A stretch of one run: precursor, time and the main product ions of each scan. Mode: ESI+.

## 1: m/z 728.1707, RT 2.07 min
| m/z | rel. int. |
|---|---|
| 377.0844 | 100 |
| 163.0384 | 35 |
| 378.0880 | 12 |
| 374.0769 | 6 |
| 355.1048 | 3 |
| 164.0418 | 3 |
| 585.1176 | 3 |

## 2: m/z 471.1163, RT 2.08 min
| m/z | rel. int. |
|---|---|
| 163.0385 | 100 |
| 195.0884 | 36 |
| 145.0260 | 14 |
| 135.0423 | 14 |
| 273.0301 | 13 |
| 429.0740 | 13 |
| 164.0390 | 9 |
| 315.0641 | 8 |
| 411.0602 | 8 |
| 249.0257 | 7 |
| 138.0626 | 7 |
| 255.0187 | 6 |
| 267.0376 | 6 |
| 405.0698 | 6 |
| 430.0742 | 5 |
| 387.0576 | 5 |
| 117.0325 | 5 |
| 297.0500 | 5 |
| 231.0168 | 5 |
| 142.9994 | 4 |
| 412.0643 | 4 |
| 237.0067 | 4 |
| 393.0468 | 4 |
| 221.0330 | 4 |
| 341.0520 | 3 |
| 196.0900 | 3 |
| 323.0472 | 3 |

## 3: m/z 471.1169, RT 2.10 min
| m/z | rel. int. |
|---|---|
| 163.0389 | 100 |
| 195.0873 | 47 |
| 273.0266 | 17 |
| 164.0422 | 16 |
| 145.0296 | 12 |
| 135.0438 | 11 |
| 411.0599 | 11 |
| 231.0161 | 11 |
| 429.0692 | 10 |
| 249.0273 | 8 |
| 393.0491 | 8 |
| 138.0615 | 7 |
| 255.0154 | 7 |
| 447.0814 | 5 |
| 412.0682 | 5 |
| 237.0050 | 5 |
| 84.9586 | 5 |
| 203.0222 | 5 |
| 430.0748 | 5 |
| 297.0466 | 5 |
| 361.0416 | 4 |
| 187.0304 | 4 |
| 89.0381 | 4 |
| 405.0837 | 4 |
| 299.0487 | 3 |
| 323.0457 | 3 |
| 218.9944 | 3 |
| 369.0498 | 3 |

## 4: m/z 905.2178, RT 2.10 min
| m/z | rel. int. |
|---|---|
| 163.0386 | 100 |
| 374.0761 | 79 |
| 551.1238 | 49 |
| 195.0873 | 38 |
| 747.1460 | 28 |
| 585.1135 | 26 |
| 551.6254 | 25 |
| 552.1255 | 13 |
| 164.0420 | 11 |
| 517.1337 | 8 |
| 429.0682 | 7 |
| 411.0613 | 7 |
| 748.1533 | 7 |
| 375.0768 | 7 |
| 567.1083 | 6 |
| 552.6299 | 4 |
| 586.1159 | 4 |
| 343.0821 | 4 |
| 325.0741 | 4 |
| 383.0784 | 3 |
| 603.1249 | 3 |
| 587.1213 | 3 |

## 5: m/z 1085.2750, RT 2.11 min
| m/z | rel. int. |
|---|---|
| 377.0845 | 100 |
| 378.0882 | 19 |
| 551.1238 | 18 |
| 163.0385 | 17 |
| 374.0759 | 16 |
| 551.6260 | 12 |
| 552.1245 | 6 |
| 747.1455 | 6 |
| 585.1155 | 3 |

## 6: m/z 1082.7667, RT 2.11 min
| m/z | rel. int. |
|---|---|
| 377.0845 | 100 |
| 551.1239 | 18 |
| 374.0760 | 17 |
| 163.0389 | 15 |
| 378.0878 | 13 |
| 551.6252 | 12 |
| 747.1454 | 5 |
| 552.1256 | 4 |

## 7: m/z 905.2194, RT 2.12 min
| m/z | rel. int. |
|---|---|
| 163.0389 | 100 |
| 374.0762 | 76 |
| 195.0874 | 47 |
| 551.1252 | 41 |
| 551.6244 | 26 |
| 747.1436 | 25 |
| 585.1124 | 20 |
| 517.1348 | 12 |
| 748.1446 | 11 |
| 164.0408 | 10 |
| 552.1282 | 10 |
| 429.0678 | 8 |
| 375.0782 | 8 |
| 283.0624 | 8 |
| 411.0596 | 7 |
| 586.1122 | 6 |
| 325.0731 | 6 |
| 196.0893 | 5 |
| 567.0958 | 5 |
| 749.1493 | 4 |
| 343.0844 | 4 |
| 552.6270 | 4 |
| 135.0448 | 3 |

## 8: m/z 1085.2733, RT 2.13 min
| m/z | rel. int. |
|---|---|
| 377.0848 | 100 |
| 163.0386 | 22 |
| 378.0878 | 19 |
| 551.1238 | 19 |
| 374.0760 | 15 |
| 551.6250 | 12 |
| 747.1463 | 8 |
| 552.1266 | 6 |
| 585.1102 | 3 |
| 164.0414 | 3 |

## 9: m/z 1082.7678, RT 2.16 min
| m/z | rel. int. |
|---|---|
| 377.0846 | 100 |
| 163.0389 | 20 |
| 378.0870 | 12 |
| 374.0753 | 8 |
| 747.1442 | 7 |
| 551.1232 | 5 |
| 551.6263 | 4 |

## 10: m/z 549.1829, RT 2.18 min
| m/z | rel. int. |
|---|---|
| 195.0874 | 100 |
| 163.0388 | 42 |
| 196.0900 | 10 |
| 138.0660 | 5 |
| 164.0413 | 4 |

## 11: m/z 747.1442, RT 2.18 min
| m/z | rel. int. |
|---|---|
| 391.0984 | 100 |
| 377.0855 | 67 |
| 215.0535 | 18 |
| 177.0539 | 15 |
| 429.0717 | 15 |
| 163.0392 | 14 |
| 378.0878 | 14 |
| 392.1039 | 13 |
| 747.1421 | 11 |
| 411.0559 | 10 |
| 197.0392 | 6 |
| 199.0346 | 6 |
| 393.0542 | 6 |
| 573.0809 | 4 |
| 255.0215 | 4 |
| 412.0630 | 4 |
| 729.1353 | 3 |

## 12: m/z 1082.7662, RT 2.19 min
| m/z | rel. int. |
|---|---|
| 377.0846 | 100 |
| 163.0387 | 20 |
| 378.0876 | 15 |
| 747.1439 | 7 |
| 355.1036 | 4 |
| 374.0741 | 3 |

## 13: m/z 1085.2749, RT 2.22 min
| m/z | rel. int. |
|---|---|
| 377.0841 | 100 |
| 378.0878 | 19 |
| 163.0382 | 17 |
| 747.1439 | 7 |
| 379.0878 | 4 |
| 374.0785 | 4 |

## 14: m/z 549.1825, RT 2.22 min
| m/z | rel. int. |
|---|---|
| 195.0873 | 100 |
| 163.0385 | 60 |
| 196.0902 | 10 |
| 164.0421 | 7 |
| 429.0717 | 4 |
| 138.0668 | 4 |
| 135.0434 | 4 |
| 145.0277 | 3 |

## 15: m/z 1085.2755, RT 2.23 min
| m/z | rel. int. |
|---|---|
| 377.0848 | 100 |
| 378.0883 | 17 |
| 163.0390 | 16 |
| 747.1448 | 7 |

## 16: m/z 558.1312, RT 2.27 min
| m/z | rel. int. |
|---|---|
| 163.0387 | 100 |
| 177.0569 | 38 |
| 145.0283 | 26 |
| 195.0847 | 19 |
| 164.0418 | 14 |
| 135.0428 | 12 |
| 378.9881 | 9 |
| 429.0674 | 8 |
| 409.0304 | 8 |
| 411.0607 | 7 |
| 330.9943 | 6 |
| 252.9843 | 5 |
| 117.0327 | 5 |
| 393.0491 | 5 |
| 556.1879 | 5 |

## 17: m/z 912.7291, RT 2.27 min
| m/z | rel. int. |
|---|---|
| 163.0382 | 100 |
| 177.0544 | 39 |
| 747.1469 | 34 |
| 761.1594 | 14 |
| 748.1437 | 12 |
| 164.0424 | 10 |
| 409.0220 | 10 |
| 763.1168 | 7 |
| 558.1208 | 6 |
| 429.0701 | 6 |
| 749.1389 | 6 |
| 145.0247 | 5 |
| 372.9955 | 5 |
| 764.1212 | 5 |
| 178.0574 | 5 |
| 410.0280 | 5 |

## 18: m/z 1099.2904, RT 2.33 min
| m/z | rel. int. |
|---|---|
| 391.0994 | 100 |
| 377.0848 | 58 |
| 163.0383 | 29 |
| 392.1033 | 19 |
| 747.1443 | 19 |
| 177.0538 | 17 |
| 378.0893 | 13 |
| 731.1903 | 8 |
| 215.0479 | 6 |
| 748.1526 | 5 |

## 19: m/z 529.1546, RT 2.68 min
| m/z | rel. int. |
|---|---|
| 163.0388 | 100 |
| 195.0888 | 44 |
| 164.0425 | 12 |
| 135.0447 | 7 |
| 145.0280 | 7 |
| 138.0684 | 4 |
| 196.0904 | 4 |
| 304.0833 | 3 |

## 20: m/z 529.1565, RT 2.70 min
| m/z | rel. int. |
|---|---|
| 163.0381 | 100 |
| 195.0875 | 39 |
| 164.0414 | 15 |
| 135.0433 | 10 |
| 145.0297 | 6 |
| 196.0947 | 4 |
| 138.0634 | 4 |
| 194.0822 | 3 |

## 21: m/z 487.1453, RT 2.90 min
| m/z | rel. int. |
|---|---|
| 163.0382 | 100 |
| 327.1295 | 26 |
| 135.0443 | 10 |
| 164.0411 | 9 |
| 145.0298 | 6 |
| 328.1372 | 6 |
| 485.1615 | 6 |
| 243.1337 | 5 |
| 197.1273 | 5 |
| 132.0998 | 4 |
| 195.0867 | 4 |
| 470.1866 | 4 |
| 484.2021 | 3 |
| 337.0887 | 3 |

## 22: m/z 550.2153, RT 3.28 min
| m/z | rel. int. |
|---|---|
| 211.1436 | 100 |
| 163.0394 | 27 |
| 212.1461 | 17 |
| 297.0752 | 10 |
| 548.2014 | 8 |
| 298.1010 | 6 |
| 339.0845 | 6 |
| 340.0865 | 5 |
| 137.0232 | 5 |
| 195.0849 | 5 |
| 253.1185 | 5 |
| 135.0436 | 4 |
| 270.1109 | 4 |
| 166.0886 | 4 |
| 342.0885 | 4 |
| 175.0394 | 4 |
| 195.0683 | 3 |
| 291.0778 | 3 |
| 194.0835 | 3 |
| 315.0872 | 3 |
| 110.0699 | 3 |
| 218.0813 | 3 |
| 380.1987 | 3 |
| 341.1197 | 3 |
| 358.1264 | 3 |

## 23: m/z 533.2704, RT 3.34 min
| m/z | rel. int. |
|---|---|
| 195.0875 | 100 |
| 136.0768 | 56 |
| 163.0383 | 35 |
| 240.0972 | 20 |
| 177.0544 | 17 |
| 297.0729 | 16 |
| 531.2010 | 14 |
| 145.0266 | 12 |
| 403.1618 | 10 |
| 196.0912 | 10 |
| 137.0773 | 8 |
| 298.0769 | 8 |
| 138.0676 | 8 |
| 86.0971 | 8 |
| 129.0643 | 7 |
| 514.1667 | 7 |
| 530.1777 | 7 |
| 211.1441 | 6 |
| 375.1721 | 6 |
| 283.0553 | 6 |
| 212.1017 | 6 |
| 325.0650 | 5 |
| 184.1041 | 5 |
| 514.2130 | 5 |
| 147.0450 | 5 |
| 281.0441 | 5 |
| 221.0807 | 5 |
| 255.0645 | 5 |

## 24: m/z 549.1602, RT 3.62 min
| m/z | rel. int. |
|---|---|
| 297.0765 | 100 |
| 283.0589 | 43 |
| 163.0377 | 32 |
| 269.0803 | 32 |
| 265.0495 | 30 |
| 153.0542 | 26 |
| 298.0781 | 19 |
| 547.1937 | 17 |
| 241.0492 | 17 |
| 255.0661 | 16 |
| 546.2285 | 16 |
| 237.0540 | 12 |
| 242.0571 | 12 |
| 339.0829 | 12 |
| 325.0706 | 11 |
| 120.0802 | 11 |
| 546.1824 | 10 |
| 284.0620 | 10 |
| 205.0466 | 9 |
| 315.0874 | 8 |
| 328.1160 | 8 |
| 256.0690 | 8 |
| 137.0237 | 8 |
| 227.0710 | 8 |
| 266.0544 | 7 |
| 184.1058 | 7 |
| 546.2827 | 7 |
| 300.0847 | 7 |

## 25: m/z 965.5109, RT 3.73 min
| m/z | rel. int. |
|---|---|
| 285.1847 | 100 |
| 303.1953 | 43 |
| 286.1882 | 20 |
| 304.1983 | 9 |
| 239.1786 | 7 |
| 145.0494 | 4 |
| 229.1219 | 4 |
| 257.1527 | 4 |
| 163.0596 | 4 |

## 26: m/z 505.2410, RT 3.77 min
| m/z | rel. int. |
|---|---|
| 505.2407 | 100 |
| 163.0385 | 24 |
| 502.1836 | 10 |
| 271.0949 | 10 |
| 503.2119 | 9 |
| 137.0240 | 8 |
| 311.0943 | 7 |
| 150.0909 | 7 |
| 313.1029 | 7 |
| 314.1346 | 7 |
| 137.0541 | 7 |
| 127.0383 | 6 |
| 295.0551 | 6 |
| 283.0911 | 6 |
| 151.0863 | 6 |
| 315.0735 | 6 |
| 347.1893 | 6 |
| 248.1254 | 6 |
| 239.0786 | 6 |
| 240.0889 | 5 |
| 218.0838 | 5 |
| 314.1090 | 5 |
| 215.0731 | 5 |
| 376.1823 | 5 |
| 234.1045 | 5 |
| 258.1119 | 5 |
| 488.1879 | 5 |
| 198.0521 | 5 |

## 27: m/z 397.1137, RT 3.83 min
| m/z | rel. int. |
|---|---|
| 163.0394 | 100 |
| 135.0423 | 19 |
| 145.0301 | 16 |
| 164.0405 | 11 |
| 395.1586 | 5 |
| 394.1688 | 4 |
| 200.0677 | 4 |
| 267.1093 | 4 |
| 378.1393 | 4 |
| 201.0666 | 3 |
| 117.0320 | 3 |
| 127.0429 | 3 |
| 163.0750 | 3 |
| 285.1212 | 3 |

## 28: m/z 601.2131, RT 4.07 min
| m/z | rel. int. |
|---|---|
| 163.0386 | 100 |
| 229.1045 | 12 |
| 164.0447 | 8 |
| 247.1151 | 7 |
| 599.1931 | 7 |
| 135.0444 | 7 |
| 599.2596 | 7 |
| 145.0284 | 6 |
| 598.2302 | 5 |
| 177.0537 | 5 |
| 406.1485 | 4 |
| 245.0860 | 4 |
| 137.0624 | 4 |
| 407.1178 | 3 |
| 382.1023 | 3 |
| 305.0967 | 3 |
| 581.1803 | 3 |
| 120.0787 | 3 |
| 290.0905 | 3 |

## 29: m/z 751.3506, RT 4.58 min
| m/z | rel. int. |
|---|---|
| 751.3515 | 100 |
| 247.1178 | 2 |
| 163.0397 | 2 |
| 145.0502 | 1 |
| 749.3041 | 1 |
| 384.1546 | 1 |
| 127.0387 | 1 |
| 449.1586 | 1 |
| 589.2969 | 1 |
| 248.1252 | 1 |
| 748.3449 | 1 |
| 749.2178 | 1 |
| 431.1547 | 1 |
| 229.1055 | 1 |
| 243.0178 | 1 |
| 120.0788 | 1 |
| 86.0979 | 1 |
| 748.2110 | 1 |
| 588.2400 | 1 |
| 194.1127 | 1 |
| 748.4270 | 1 |

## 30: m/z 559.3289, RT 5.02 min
| m/z | rel. int. |
|---|---|
| 191.0703 | 100 |
| 192.0739 | 17 |
| 177.0540 | 16 |
| 180.1016 | 9 |
| 145.0271 | 8 |
| 163.0752 | 6 |
| 247.1355 | 5 |
| 152.1070 | 5 |
| 147.0451 | 5 |
| 86.0955 | 4 |
| 556.2411 | 4 |
| 487.2966 | 4 |
| 120.0802 | 4 |
| 557.2082 | 4 |
| 199.1815 | 4 |

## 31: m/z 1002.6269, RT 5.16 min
| m/z | rel. int. |
|---|---|
| 1002.6244 | 100 |
| 163.0362 | 12 |
| 760.4670 | 8 |
| 689.4402 | 5 |
| 590.3621 | 5 |
| 999.4649 | 5 |
| 490.3156 | 4 |
| 487.2881 | 4 |
| 999.9296 | 4 |

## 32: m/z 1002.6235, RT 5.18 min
| m/z | rel. int. |
|---|---|
| 1002.6239 | 100 |
| 760.4622 | 5 |
| 671.4144 | 4 |
| 590.3639 | 3 |
| 689.4214 | 2 |
| 152.1087 | 2 |
| 489.3069 | 2 |
| 873.5417 | 2 |
| 390.2408 | 2 |
| 874.5561 | 2 |
| 572.3427 | 2 |
| 761.4614 | 2 |
| 180.1007 | 2 |
| 490.3086 | 1 |
| 211.1404 | 1 |
| 360.2310 | 1 |
| 672.4055 | 1 |
| 588.3340 | 1 |
| 581.3592 | 1 |
| 591.3661 | 1 |
| 524.2357 | 1 |

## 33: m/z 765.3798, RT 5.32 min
| m/z | rel. int. |
|---|---|
| 765.3828 | 100 |
| 632.3348 | 10 |
| 678.3441 | 7 |
| 763.3383 | 6 |
| 747.3677 | 6 |

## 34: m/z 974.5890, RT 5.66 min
| m/z | rel. int. |
|---|---|
| 974.5892 | 100 |
| 861.4921 | 2 |

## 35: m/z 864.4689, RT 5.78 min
| m/z | rel. int. |
|---|---|
| 864.4687 | 100 |
| 703.4296 | 3 |
| 731.4263 | 3 |
| 704.4377 | 2 |
| 592.3647 | 2 |
| 749.4379 | 2 |
| 453.2344 | 2 |

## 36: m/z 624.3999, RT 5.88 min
| m/z | rel. int. |
|---|---|
| 622.0287 | 100 |
| 540.0056 | 12 |
| 477.9885 | 5 |
| 558.0161 | 4 |

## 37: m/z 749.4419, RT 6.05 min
| m/z | rel. int. |
|---|---|
| 749.4427 | 100 |
| 636.3575 | 13 |
| 637.3607 | 5 |
| 523.2782 | 3 |
| 590.3564 | 3 |
| 705.4186 | 2 |
| 638.3644 | 1 |
| 618.3465 | 1 |
| 731.4312 | 1 |
| 592.3229 | 1 |
| 591.3594 | 1 |
| 338.2056 | 1 |
| 732.4296 | 1 |
| 437.2682 | 1 |
| 706.4170 | 1 |
| 524.2746 | 1 |
| 505.2686 | 1 |
| 538.3232 | 1 |

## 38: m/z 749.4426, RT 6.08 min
| m/z | rel. int. |
|---|---|
| 749.4426 | 100 |
| 636.3576 | 20 |
| 637.3533 | 7 |
| 705.4253 | 4 |
| 590.3381 | 4 |
| 523.2745 | 4 |

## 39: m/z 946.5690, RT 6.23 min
| m/z | rel. int. |
|---|---|
| 945.5636 | 100 |
| 946.5607 | 35 |

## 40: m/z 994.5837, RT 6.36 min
| m/z | rel. int. |
|---|---|
| 483.2824 | 100 |
| 412.2442 | 56 |
| 596.3664 | 54 |
| 512.3111 | 31 |
| 484.2877 | 25 |
| 394.2375 | 20 |
| 597.3743 | 20 |
| 709.4528 | 19 |
| 583.3443 | 13 |
| 513.3101 | 10 |
| 710.4545 | 9 |
| 413.2593 | 8 |
| 313.1713 | 7 |
| 584.3488 | 6 |
| 284.1945 | 6 |
| 679.4039 | 6 |
| 282.1790 | 5 |
| 485.2874 | 5 |

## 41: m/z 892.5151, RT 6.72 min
| m/z | rel. int. |
|---|---|
| 892.5147 | 100 |
| 745.4458 | 10 |
| 746.4397 | 3 |

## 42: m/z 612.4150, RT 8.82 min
| m/z | rel. int. |
|---|---|
| 612.4139 | 100 |

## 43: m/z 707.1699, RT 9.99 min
| m/z | rel. int. |
|---|---|
| 707.1689 | 100 |
| 184.8881 | 6 |
| 346.7938 | 4 |

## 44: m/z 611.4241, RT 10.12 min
| m/z | rel. int. |
|---|---|
| 611.4260 | 100 |
| 200.9507 | 10 |
| 184.8864 | 5 |

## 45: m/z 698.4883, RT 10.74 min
| m/z | rel. int. |
|---|---|
| 698.4855 | 100 |
| 317.8803 | 15 |
| 295.8978 | 11 |
| 226.9541 | 10 |
| 158.9665 | 8 |
| 195.9725 | 7 |
| 284.8130 | 5 |
| 368.9537 | 5 |

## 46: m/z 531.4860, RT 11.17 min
| m/z | rel. int. |
|---|---|
| 531.4867 | 100 |
| 158.9640 | 13 |
| 226.9507 | 12 |
| 195.9716 | 9 |
| 368.9516 | 9 |
| 90.9773 | 8 |
| 152.9598 | 6 |
| 213.9766 | 5 |

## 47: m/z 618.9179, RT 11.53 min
| m/z | rel. int. |
|---|---|
| 540.0071 | 100 |
| 477.9861 | 40 |
| 558.0160 | 37 |
| 455.9871 | 24 |
| 195.9689 | 21 |
| 226.9537 | 20 |
| 295.8964 | 18 |
| 475.9993 | 16 |
| 615.5733 | 15 |
| 413.9842 | 15 |
| 415.9680 | 15 |
| 393.9737 | 14 |
| 152.9647 | 12 |
| 541.0039 | 12 |

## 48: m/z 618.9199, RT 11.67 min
| m/z | rel. int. |
|---|---|
| 540.0054 | 100 |
| 475.9933 | 47 |
| 393.9698 | 43 |
| 477.9888 | 35 |
| 558.0176 | 29 |
| 615.5789 | 22 |
| 413.9785 | 20 |
| 455.9881 | 17 |
| 616.5823 | 16 |
| 415.9733 | 15 |
| 317.8788 | 14 |
| 290.9321 | 14 |

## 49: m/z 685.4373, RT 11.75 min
| m/z | rel. int. |
|---|---|
| 685.4377 | 100 |

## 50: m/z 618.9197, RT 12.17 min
| m/z | rel. int. |
|---|---|
| 540.0067 | 100 |
| 616.5828 | 78 |
| 615.5692 | 46 |
| 477.9854 | 32 |
| 558.0215 | 23 |
| 393.9698 | 16 |
| 368.9517 | 13 |
| 475.9983 | 12 |
| 413.9818 | 12 |
| 386.9644 | 12 |

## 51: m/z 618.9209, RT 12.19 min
| m/z | rel. int. |
|---|---|
| 540.0083 | 100 |
| 616.5797 | 72 |
| 615.5883 | 65 |
| 558.0178 | 42 |
| 475.9934 | 37 |
| 477.9805 | 31 |
| 393.9776 | 19 |
| 413.9818 | 16 |

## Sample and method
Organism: Coffea arabica
Mass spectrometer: maXis
Coffee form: ground
Material: brewed liquid coffee
Latitude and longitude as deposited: 32.87 N, 117.23 W
Method: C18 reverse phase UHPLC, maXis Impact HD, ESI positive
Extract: ethanol-water (9:1)
Dataset: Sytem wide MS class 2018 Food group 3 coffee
